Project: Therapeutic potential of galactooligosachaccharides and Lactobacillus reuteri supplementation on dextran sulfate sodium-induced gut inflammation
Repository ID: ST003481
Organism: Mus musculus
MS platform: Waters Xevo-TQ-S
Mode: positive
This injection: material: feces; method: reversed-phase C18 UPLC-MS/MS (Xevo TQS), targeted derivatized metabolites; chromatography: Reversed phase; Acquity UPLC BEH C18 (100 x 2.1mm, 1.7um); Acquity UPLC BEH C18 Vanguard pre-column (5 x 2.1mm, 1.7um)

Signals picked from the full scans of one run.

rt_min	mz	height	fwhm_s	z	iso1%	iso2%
4.31	407.000	8.0e3	1	-	-	-
4.42	267.000	3.8e4	5	-	-	-
4.45	367.200	3.2e4	2	-	-	-
4.48	367.200	4.5e3	1	-	-	-
4.49	296.000	2.7e4	2	-	-	-
4.49	131.900	1.1e4	2	-	-	-
4.52	290.000	2.2e4	1	-	-	-
4.55	407.000	4.4e5	2	-	-	-
4.57	367.200	1.0e4	3	-	-	-
4.57	489.200	4.8e3	2	-	-	-
4.58	131.900	1.0e4	4	-	-	-
4.58	296.000	2.2e4	2	-	-	-
4.59	290.000	3.3e5	3	-	-	-
4.63	267.000	2.1e4	4	-	-	-
4.65	296.000	2.9e4	3	-	-	-
4.65	367.200	4.2e3	2	-	-	-
4.66	489.200	3.5e4	5	-	-	-
4.70	267.000	3.1e4	1	-	-	-
4.70	367.200	4.9e3	2	-	-	-
4.72	518.200	3.0e3	3	-	-	-
4.74	290.000	1.1e5	4	-	-	-
4.76	407.000	1.7e4	3	-	-	-
4.78	296.000	2.9e4	2	-	-	-
4.80	367.200	2.7e3	2	-	-	-
4.83	407.000	8.8e3	2	-	-	-
4.85	367.200	6.6e3	3	-	-	-
4.86	518.200	2.1e4	3	-	-	-
4.86	267.000	1.5e4	4	-	-	-
4.90	407.000	1.6e4	3	-	-	-
